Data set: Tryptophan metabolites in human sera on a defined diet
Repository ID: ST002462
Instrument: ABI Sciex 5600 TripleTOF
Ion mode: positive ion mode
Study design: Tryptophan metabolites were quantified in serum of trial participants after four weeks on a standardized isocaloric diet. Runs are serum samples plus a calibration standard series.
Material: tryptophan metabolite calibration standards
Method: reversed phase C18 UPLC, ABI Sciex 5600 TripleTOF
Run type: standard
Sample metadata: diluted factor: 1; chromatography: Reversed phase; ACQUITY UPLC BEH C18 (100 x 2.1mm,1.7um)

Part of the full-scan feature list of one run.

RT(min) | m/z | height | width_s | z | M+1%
17.25 | 339.308 | 1.0e2 | 25 | - | -
17.25 | 271.144 | 9.9e1 | 14 | - | -
17.25 | 81.076 | 9.8e1 | 12 | - | -
17.25 | 237.207 | 9.8e1 | 14 | - | -
17.25 | 375.339 | 9.3e1 | 18 | - | -
17.25 | 321.277 | 8.7e1 | 44 | - | -
17.25 | 251.194 | 8.4e1 | 28 | - | -
17.25 | 131.130 | 5.3e1 | 14 | - | -
17.25 | 115.085 | 5.2e1 | 9 | - | -
17.33 | 316.218 | 8.1e1 | 25 | - | -
17.40 | 412.006 | 1.1e2 | 14 | - | -
17.44 | 357.193 | 2.4e2 | 32 | - | -
17.44 | 386.361 | 2.1e2 | 28 | - | -
17.44 | 295.188 | 1.7e2 | 37 | - | -
17.44 | 271.149 | 1.6e2 | 48 | - | -
17.44 | 265.284 | 1.6e2 | 16 | - | -
17.44 | 187.081 | 1.5e2 | 11 | - | -
17.44 | 351.226 | 1.5e2 | 28 | - | -
17.44 | 381.239 | 1.4e2 | 28 | - | -
17.44 | 327.117 | 1.3e2 | 62 | - | -
17.44 | 283.149 | 1.2e2 | 16 | - | -
17.44 | 107.095 | 1.1e2 | 39 | - | -
17.44 | 125.998 | 9.0e1 | 62 | - | -
17.44 | 137.075 | 8.1e1 | 21 | - | -
17.44 | 223.159 | 6.7e1 | 14 | - | -
17.44 | 147.130 | 6.4e1 | 30 | - | -
17.44 | 158.134 | 5.9e1 | 18 | - | -
17.48 | 401.354 | 2.1e2 | 14 | - | -
17.48 | 235.196 | 1.9e2 | 34 | - | -
17.48 | 242.312 | 1.8e2 | 46 | - | -
17.48 | 245.127 | 1.7e2 | 25 | - | -
17.48 | 251.210 | 1.5e2 | 30 | - | -
17.48 | 428.305 | 1.4e2 | 23 | - | -
17.48 | 265.139 | 1.3e2 | 11 | - | -
17.48 | 353.237 | 1.3e2 | 9 | - | -
17.48 | 331.252 | 1.2e2 | 16 | - | -
17.48 | 57.056 | 9.6e1 | 21 | - | -
17.48 | 321.283 | 8.5e1 | 21 | - | -
17.48 | 242.281 | 8.1e1 | 25 | - | -
17.48 | 363.120 | 7.4e1 | 23 | - | -
17.48 | 251.121 | 7.2e1 | 16 | - | -
17.48 | 155.125 | 7.0e1 | 18 | - | -
17.48 | 139.088 | 6.8e1 | 41 | - | -
17.48 | 141.083 | 6.4e1 | 25 | - | -
17.52 | 292.297 | 2.3e2 | 11 | - | -
17.52 | 393.262 | 1.7e2 | 48 | - | -
17.52 | 267.152 | 1.1e2 | 34 | - | -
17.52 | 193.106 | 8.6e1 | 37 | - | -
17.52 | 186.241 | 6.8e1 | 25 | - | -
17.60 | 121.040 | 7.9e1 | 99 | - | -
17.63 | 97.962 | 2.1e2 | 41 | - | -
17.63 | 221.178 | 2.0e2 | 23 | - | -
17.63 | 224.094 | 1.9e2 | 9 | - | -
17.63 | 253.246 | 1.8e2 | 11 | - | -
17.63 | 140.082 | 1.7e2 | 16 | - | -
17.63 | 273.201 | 1.7e2 | 32 | - | -
17.63 | 275.196 | 1.6e2 | 51 | - | -
17.63 | 103.964 | 1.6e2 | 14 | - | -
17.63 | 461.389 | 1.6e2 | 46 | - | -
17.63 | 153.143 | 1.5e2 | 25 | - | -
17.63 | 365.310 | 1.4e2 | 16 | - | -
17.63 | 161.114 | 1.3e2 | 30 | - | -
17.63 | 121.112 | 1.2e2 | 23 | - | -
17.63 | 355.154 | 1.2e2 | 30 | - | -
17.63 | 97.073 | 1.2e2 | 25 | - | -
17.63 | 179.127 | 1.1e2 | 21 | - | -
17.63 | 206.112 | 1.1e2 | 14 | - | -
17.63 | 161.030 | 8.7e1 | 18 | - | -
17.63 | 147.104 | 7.8e1 | 18 | - | -
17.63 | 133.114 | 7.4e1 | 32 | - | -
17.63 | 105.963 | 7.2e1 | 28 | - | -
17.63 | 133.942 | 6.9e1 | 23 | - | -
17.63 | 119.097 | 5.2e1 | 14 | - | -
17.67 | 251.155 | 1.6e2 | 32 | - | -
17.67 | 70.997 | 1.6e2 | 25 | - | -
17.67 | 138.990 | 1.4e2 | 18 | - | -
17.67 | 85.948 | 1.3e2 | 18 | - | -
17.67 | 265.136 | 9.9e1 | 28 | - | -
17.67 | 52.009 | 6.7e1 | 30 | - | -
17.67 | 309.167 | 6.5e1 | 18 | - | -
17.67 | 69.018 | 5.5e1 | 28 | - | -
17.67 | 59.053 | 5.0e1 | 34 | - | -
17.71 | 166.008 | 1.4e2 | 21 | - | -
17.71 | 243.153 | 1.3e2 | 39 | - | -
17.71 | 166.108 | 1.3e2 | 18 | - | -
17.71 | 140.107 | 1.3e2 | 34 | - | -
17.71 | 141.009 | 1.2e2 | 44 | - | -
17.71 | 277.213 | 1.2e2 | 14 | - | -
17.71 | 255.150 | 9.2e1 | 14 | - | -
17.71 | 144.996 | 8.3e1 | 30 | - | -
17.71 | 139.052 | 8.2e1 | 92 | - | -
17.71 | 197.138 | 8.1e1 | 28 | - | -
17.79 | 323.189 | 1.5e2 | 60 | - | -
17.79 | 144.011 | 1.4e2 | 46 | - | -
17.79 | 211.119 | 1.1e2 | 57 | - | -
17.79 | 191.124 | 1.1e2 | 18 | - | -
17.79 | 155.122 | 8.3e1 | 14 | - | -
17.79 | 235.232 | 7.3e1 | 9 | - | -
17.79 | 168.092 | 7.2e1 | 30 | - | -
17.79 | 271.179 | 6.0e1 | 18 | - | -
17.83 | 489.426 | 1.7e2 | 14 | - | -
17.83 | 215.149 | 1.6e2 | 34 | - | -
17.83 | 234.120 | 1.5e2 | 25 | - | -
17.83 | 185.136 | 1.4e2 | 18 | - | -
17.83 | 151.127 | 1.3e2 | 41 | - | -
17.83 | 241.133 | 1.2e2 | 53 | - | -
17.83 | 239.265 | 1.2e2 | 18 | - | -
17.83 | 293.210 | 9.3e1 | 39 | - | -
17.83 | 395.383 | 8.4e1 | 25 | - | -
17.83 | 372.148 | 8.4e1 | 28 | - | -
17.83 | 153.071 | 7.8e1 | 46 | - | -
17.83 | 135.130 | 7.7e1 | 67 | - | -
17.83 | 177.183 | 7.1e1 | 74 | - | -
17.83 | 151.092 | 5.8e1 | 25 | - | -
17.83 | 141.996 | 5.3e1 | 23 | - | -
17.83 | 149.074 | 5.3e1 | 23 | - | -
17.86 | 158.170 | 1.7e2 | 18 | - | -
17.86 | 171.118 | 1.6e2 | 37 | - | -
17.86 | 181.104 | 1.4e2 | 18 | - | -
17.86 | 101.972 | 1.3e2 | 18 | - | -
17.86 | 125.118 | 1.3e2 | 21 | - | -
17.86 | 169.105 | 1.3e2 | 34 | - | -
17.86 | 156.136 | 1.3e2 | 39 | - | -
17.86 | 94.073 | 1.2e2 | 32 | - | -
17.86 | 123.093 | 1.0e2 | 23 | - | -
17.86 | 125.977 | 1.0e2 | 34 | - | -
17.86 | 255.262 | 9.9e1 | 37 | - | -
17.86 | 100.085 | 9.4e1 | 28 | - | -
17.86 | 247.164 | 9.3e1 | 21 | - | -
17.86 | 132.078 | 8.9e1 | 28 | - | -
17.86 | 113.973 | 7.9e1 | 32 | - | -
17.86 | 211.192 | 7.8e1 | 9 | - | -
17.86 | 102.136 | 7.6e1 | 62 | - | -
17.86 | 135.058 | 7.5e1 | 21 | - | -
17.86 | 144.080 | 7.4e1 | 21 | - | -
17.86 | 110.019 | 7.4e1 | 18 | - | -
17.86 | 122.975 | 4.6e1 | 16 | - | -
17.90 | 123.064 | 9.8e1 | 57 | - | -
17.90 | 405.329 | 9.4e1 | 14 | - | -
17.90 | 229.240 | 7.6e1 | 23 | - | -
17.90 | 122.092 | 4.9e1 | 34 | - | -
17.98 | 199.191 | 6.6e1 | 28 | - | -
18.06 | 369.344 | 2.2e2 | 14 | - | -
18.06 | 207.160 | 9.1e1 | 48 | - | -
18.06 | 257.173 | 8.2e1 | 21 | - | -
18.06 | 167.124 | 7.1e1 | 18 | - | -
18.06 | 83.056 | 4.8e1 | 37 | - | -
18.06 | 81.076 | 4.8e1 | 32 | - | -
18.06 | 429.380 | 4.2e1 | 18 | - | -
18.13 | 80.003 | 3.2e1 | 16 | - | -
18.17 | 279.190 | 2.2e2 | 12 | - | -
18.17 | 185.134 | 1.7e2 | 16 | - | -
18.17 | 187.078 | 9.9e1 | 12 | - | -
18.17 | 245.108 | 8.6e1 | 55 | - | -
18.17 | 283.295 | 7.4e1 | 16 | - | -
18.21 | 54.036 | 1.3e2 | 41 | - | -
18.21 | 315.211 | 7.3e1 | 16 | - | -
18.21 | 75.050 | 2.4e1 | 18 | - | -
18.29 | 413.380 | 9.3e1 | 16 | - | -
18.29 | 87.944 | 4.0e1 | 25 | - | -
18.32 | 273.200 | 1.6e2 | 32 | - | -
18.32 | 257.167 | 1.2e2 | 14 | - | -
18.32 | 125.104 | 1.1e2 | 37 | - | -
18.32 | 265.173 | 1.1e2 | 16 | - | -
18.32 | 215.112 | 8.9e1 | 30 | - | -
18.32 | 185.005 | 8.2e1 | 46 | - | -
18.32 | 132.077 | 7.6e1 | 37 | - | -
18.32 | 137.109 | 7.5e1 | 32 | - | -
18.32 | 149.108 | 6.6e1 | 28 | - | -
18.32 | 107.058 | 5.4e1 | 25 | - | -
18.36 | 113.143 | 1.8e2 | 21 | - | -
18.36 | 357.194 | 1.6e2 | 18 | - | -
18.36 | 443.391 | 1.5e2 | 14 | - | -
18.36 | 185.134 | 1.5e2 | 21 | - | -
18.36 | 309.170 | 1.4e2 | 23 | - | -
18.36 | 251.153 | 1.3e2 | 23 | - | -
18.36 | 197.103 | 1.3e2 | 28 | - | -
18.36 | 178.178 | 1.2e2 | 46 | - | -
18.36 | 271.148 | 1.2e2 | 32 | - | -
18.36 | 262.180 | 1.0e2 | 28 | - | -
18.36 | 204.161 | 9.9e1 | 37 | - | -
18.36 | 123.092 | 9.4e1 | 23 | - | -
18.36 | 225.135 | 9.1e1 | 32 | - | -
18.36 | 223.158 | 9.0e1 | 23 | - | -
18.36 | 144.997 | 7.5e1 | 23 | - | -
18.36 | 171.163 | 7.5e1 | 23 | - | -
18.36 | 214.115 | 7.4e1 | 25 | - | -
18.36 | 283.151 | 7.3e1 | 21 | - | -
18.36 | 281.205 | 6.9e1 | 18 | - | -
18.40 | 115.104 | 1.4e2 | 53 | - | -
18.40 | 196.126 | 1.4e2 | 16 | - | -
18.40 | 123.061 | 1.1e2 | 18 | - | -
18.40 | 359.356 | 1.0e2 | 21 | - | -
18.40 | 109.093 | 8.8e1 | 51 | - | -
18.40 | 119.097 | 7.6e1 | 53 | - | -
18.40 | 102.963 | 6.7e1 | 25 | - | -
18.40 | 123.128 | 6.1e1 | 23 | - | -
18.40 | 171.081 | 6.0e1 | 21 | - | -
18.40 | 91.022 | 5.5e1 | 23 | - | -
18.44 | 267.153 | 1.4e2 | 18 | - | -
18.44 | 280.196 | 1.2e2 | 16 | - | -
18.44 | 138.993 | 9.9e1 | 39 | - | -
18.44 | 257.278 | 9.7e1 | 25 | - | -
18.44 | 178.142 | 9.2e1 | 34 | - | -
18.44 | 191.126 | 9.2e1 | 51 | - | -
18.44 | 293.210 | 7.2e1 | 34 | - | -
18.44 | 209.138 | 7.1e1 | 25 | - | -
18.44 | 181.142 | 7.1e1 | 41 | - | -
18.44 | 90.985 | 7.1e1 | 53 | - | -
18.44 | 200.093 | 7.0e1 | 25 | - | -
18.44 | 180.129 | 6.8e1 | 18 | - | -
18.44 | 143.120 | 6.7e1 | 18 | - | -
18.44 | 221.212 | 6.5e1 | 28 | - | -
18.44 | 253.247 | 5.5e1 | 23 | - | -
18.48 | 255.227 | 2.1e2 | 34 | - | -
18.48 | 193.108 | 1.0e2 | 14 | - | -
18.48 | 144.081 | 8.4e1 | 32 | - | -
18.48 | 395.220 | 8.3e1 | 11 | - | -
18.48 | 174.099 | 8.3e1 | 48 | - | -
18.48 | 211.117 | 8.0e1 | 23 | - | -
18.48 | 148.104 | 6.4e1 | 28 | - | -
18.48 | 149.074 | 4.1e1 | 21 | - | -
18.52 | 101.069 | 8.3e1 | 51 | - | -
18.55 | 235.157 | 2.1e2 | 7 | - | -
18.55 | 270.312 | 2.1e2 | 7 | - | -
18.55 | 295.188 | 2.0e2 | 21 | - | -
18.55 | 437.402 | 2.0e2 | 21 | - | -
18.55 | 251.211 | 2.0e2 | 55 | - | -
18.55 | 163.128 | 1.7e2 | 32 | - | -
18.55 | 487.422 | 1.7e2 | 21 | - | -
18.55 | 213.171 | 1.6e2 | 46 | - | -
18.55 | 300.180 | 1.6e2 | 46 | - | -
18.55 | 383.344 | 1.4e2 | 21 | - | -
18.55 | 169.104 | 1.4e2 | 34 | - | -
18.55 | 130.977 | 1.3e2 | 21 | - | -
18.55 | 111.090 | 1.3e2 | 14 | - | -
18.55 | 201.110 | 1.2e2 | 9 | - | -
18.55 | 165.108 | 1.1e2 | 16 | - | -
18.55 | 482.469 | 1.0e2 | 9 | - | -
18.55 | 337.176 | 9.7e1 | 28 | - | -
18.55 | 167.125 | 8.9e1 | 37 | - | -
18.55 | 271.184 | 8.7e1 | 25 | - | -
18.55 | 351.344 | 7.7e1 | 30 | - | -
18.55 | 145.137 | 5.6e1 | 25 | - | -
18.55 | 116.154 | 5.2e1 | 28 | - | -
18.55 | 97.109 | 3.9e1 | 14 | - | -
18.59 | 277.215 | 8.6e1 | 25 | - | -
18.67 | 371.150 | 1.5e2 | 34 | - | -
18.71 | 311.185 | 1.9e2 | 41 | - | -
18.71 | 367.344 | 1.7e2 | 32 | - | -
18.71 | 253.135 | 1.2e2 | 23 | - | -
18.71 | 355.118 | 1.1e2 | 21 | - | -
18.71 | 371.207 | 1.0e2 | 28 | - | -
18.71 | 329.199 | 1.0e2 | 34 | - | -
18.71 | 141.997 | 7.1e1 | 23 | - | -
18.71 | 150.042 | 6.0e1 | 25 | - | -
18.71 | 126.068 | 6.0e1 | 14 | - | -
18.71 | 372.148 | 5.8e1 | 21 | - | -
18.71 | 87.069 | 4.1e1 | 30 | - | -
18.75 | 233.106 | 5.6e1 | 14 | - | -
18.75 | 130.981 | 5.4e1 | 16 | - | -
18.75 | 93.077 | 4.8e1 | 28 | - | -
18.78 | 371.364 | 2.2e2 | 23 | - | -
18.78 | 385.355 | 2.1e2 | 25 | - | -
18.78 | 341.348 | 2.1e2 | 23 | - | -
18.78 | 336.170 | 2.0e2 | 21 | - | -
18.78 | 419.292 | 1.8e2 | 7 | - | -
18.78 | 187.081 | 1.8e2 | 34 | - | -
18.78 | 365.182 | 1.7e2 | 11 | - | -
18.78 | 221.177 | 1.7e2 | 32 | - | -
18.78 | 251.156 | 1.6e2 | 25 | - | -
18.78 | 429.372 | 1.6e2 | 32 | - | -
18.78 | 255.262 | 1.6e2 | 11 | - | -
18.78 | 221.141 | 1.5e2 | 30 | - | -
18.78 | 327.220 | 1.5e2 | 25 | - | -
18.78 | 226.205 | 1.4e2 | 28 | - | -
18.78 | 179.126 | 1.4e2 | 67 | - | -
18.78 | 201.096 | 1.3e2 | 37 | - | -
18.78 | 197.139 | 1.2e2 | 28 | - | -
18.78 | 237.176 | 1.2e2 | 21 | - | -
18.78 | 275.195 | 1.2e2 | 39 | - | -
18.78 | 211.192 | 1.1e2 | 11 | - | -
18.78 | 125.103 | 1.1e2 | 44 | - | -
18.78 | 218.132 | 1.1e2 | 53 | - | -
18.78 | 265.283 | 9.8e1 | 34 | - | -
18.78 | 425.266 | 9.8e1 | 14 | - | -
18.78 | 193.105 | 8.9e1 | 28 | - | -
18.78 | 291.193 | 8.1e1 | 28 | - | -
18.78 | 243.155 | 8.0e1 | 9 | - | -
18.78 | 174.098 | 7.9e1 | 25 | - | -
18.78 | 184.910 | 7.0e1 | 18 | - | -
18.78 | 321.280 | 7.0e1 | 16 | - | -
18.78 | 122.072 | 6.6e1 | 28 | - | -
18.78 | 166.009 | 5.9e1 | 30 | - | -
18.78 | 80.952 | 5.0e1 | 28 | - | -
18.78 | 105.080 | 4.9e1 | 9 | - | -
18.82 | 395.381 | 1.4e2 | 60 | - | -
18.82 | 51.013 | 9.4e1 | 48 | - | -
18.82 | 125.119 | 6.7e1 | 32 | - | -
18.82 | 192.158 | 6.5e1 | 18 | - | -
18.82 | 133.115 | 5.3e1 | 25 | - | -
18.86 | 80.949 | 5.7e1 | 28 | - | -
18.90 | 135.057 | 6.4e1 | 16 | - | -
18.90 | 136.087 | 5.8e1 | 21 | - | -
18.90 | 66.039 | 3.8e1 | 32 | - | -
18.94 | 393.261 | 2.2e2 | 18 | - | -
18.94 | 442.358 | 1.9e2 | 12 | - | -
18.94 | 293.172 | 1.8e2 | 32 | - | -
18.94 | 215.112 | 1.7e2 | 12 | - | -
18.94 | 309.244 | 1.5e2 | 16 | - | -
18.94 | 369.236 | 1.4e2 | 25 | - | -
18.94 | 307.189 | 1.4e2 | 14 | - | -
18.94 | 385.230 | 1.4e2 | 21 | - | -
18.94 | 306.196 | 1.3e2 | 18 | - | -
18.94 | 153.072 | 1.2e2 | 41 | - | -
18.94 | 181.106 | 1.1e2 | 18 | - | -
18.94 | 265.134 | 1.1e2 | 21 | - | -
18.94 | 193.144 | 1.1e2 | 69 | - | -
18.94 | 257.166 | 1.1e2 | 23 | - | -
18.94 | 309.168 | 1.0e2 | 32 | - | -
18.94 | 355.155 | 9.9e1 | 62 | - | -
18.94 | 183.096 | 9.8e1 | 18 | - | -
18.94 | 177.075 | 9.6e1 | 32 | - | -
18.94 | 281.168 | 9.2e1 | 23 | - | -
18.94 | 138.142 | 9.0e1 | 34 | - | -
18.94 | 249.213 | 9.0e1 | 55 | - | -
18.94 | 384.373 | 8.9e1 | 12 | - | -
18.94 | 211.135 | 8.7e1 | 62 | - | -
18.94 | 174.214 | 8.3e1 | 51 | - | -
18.94 | 97.108 | 8.2e1 | 14 | - | -
18.94 | 181.143 | 8.0e1 | 30 | - | -
18.94 | 381.236 | 6.8e1 | 18 | - | -
18.94 | 177.147 | 6.4e1 | 32 | - | -
18.94 | 187.114 | 6.3e1 | 23 | - | -
18.94 | 185.116 | 6.3e1 | 16 | - | -
18.94 | 117.080 | 6.1e1 | 18 | - | -
18.94 | 148.101 | 6.1e1 | 25 | - | -
18.98 | 393.345 | 2.4e2 | 39 | - | -
18.98 | 313.182 | 2.2e2 | 39 | - | -
18.98 | 215.150 | 1.8e2 | 12 | - | -
18.98 | 125.107 | 1.6e2 | 25 | - | -
18.98 | 301.179 | 1.4e2 | 74 | - | -
18.98 | 277.174 | 1.2e2 | 14 | - | -
18.98 | 235.229 | 7.8e1 | 14 | - | -
18.98 | 158.134 | 6.6e1 | 23 | - | -
18.98 | 131.130 | 6.0e1 | 48 | - | -
18.98 | 151.143 | 5.8e1 | 12 | - | -
18.98 | 137.109 | 4.6e1 | 32 | - | -
19.01 | 129.065 | 1.5e2 | 16 | - | -
19.05 | 57.056 | 9.2e1 | 25 | - | -
19.05 | 351.351 | 8.6e1 | 18 | - | -
19.05 | 355.114 | 7.7e1 | 34 | - | -
19.05 | 84.952 | 6.7e1 | 62 | - | -
19.05 | 64.010 | 6.0e1 | 16 | - | -
19.05 | 95.057 | 5.5e1 | 69 | - | -
19.05 | 57.938 | 5.5e1 | 39 | - | -
19.05 | 74.102 | 4.3e1 | 23 | - | -
19.13 | 91.021 | 9.0e1 | 39 | - | -
19.13 | 55.984 | 3.6e1 | 18 | - | -
19.17 | 97.962 | 2.1e2 | 44 | - | -
19.17 | 349.225 | 1.8e2 | 16 | - | -
19.17 | 138.991 | 1.5e2 | 34 | - | -
19.17 | 97.999 | 1.4e2 | 23 | - | -
19.17 | 81.527 | 1.2e2 | 9 | - | -
19.17 | 184.905 | 1.2e2 | 32 | - | -
19.17 | 191.044 | 1.1e2 | 21 | - | -
19.17 | 239.264 | 1.1e2 | 41 | - | -
19.17 | 128.031 | 9.7e1 | 14 | - | -
19.17 | 199.192 | 8.1e1 | 25 | - | -
19.17 | 197.939 | 8.1e1 | 18 | - | -
19.17 | 204.910 | 7.5e1 | 12 | - | -
19.17 | 150.042 | 7.4e1 | 39 | - | -
19.17 | 137.073 | 6.5e1 | 25 | - | -
19.17 | 81.967 | 6.1e1 | 12 | - | -
19.17 | 127.976 | 5.7e1 | 21 | - | -
19.17 | 240.223 | 5.6e1 | 16 | - | -
19.17 | 98.993 | 4.7e1 | 16 | - | -
19.17 | 54.500 | 3.8e1 | 18 | - | -
19.21 | 167.052 | 1.3e2 | 44 | - | -
19.21 | 181.101 | 1.1e2 | 9 | - | -
19.21 | 141.009 | 9.1e1 | 32 | - | -
19.21 | 156.906 | 7.6e1 | 21 | - | -
19.21 | 149.075 | 7.1e1 | 25 | - | -
19.21 | 65.970 | 6.0e1 | 28 | - | -
19.21 | 92.022 | 4.3e1 | 14 | - | -
19.21 | 125.115 | 2.9e1 | 21 | - | -
19.24 | 55.009 | 1.2e2 | 18 | - | -
19.28 | 235.122 | 1.3e2 | 11 | - | -
19.28 | 223.193 | 7.6e1 | 16 | - | -
19.32 | 111.054 | 5.7e1 | 32 | - | -
19.32 | 88.959 | 5.0e1 | 16 | - | -
19.36 | 108.971 | 2.3e2 | 21 | - | -
19.36 | 223.120 | 1.2e2 | 18 | - | -
19.36 | 228.220 | 1.2e2 | 18 | - | -
19.36 | 139.088 | 7.5e1 | 28 | - | -
19.36 | 176.992 | 7.0e1 | 18 | - | -
19.36 | 170.109 | 5.8e1 | 16 | - | -
19.36 | 140.976 | 5.8e1 | 16 | - | -
19.36 | 130.097 | 5.3e1 | 14 | - | -
19.36 | 106.014 | 4.5e1 | 16 | - | -
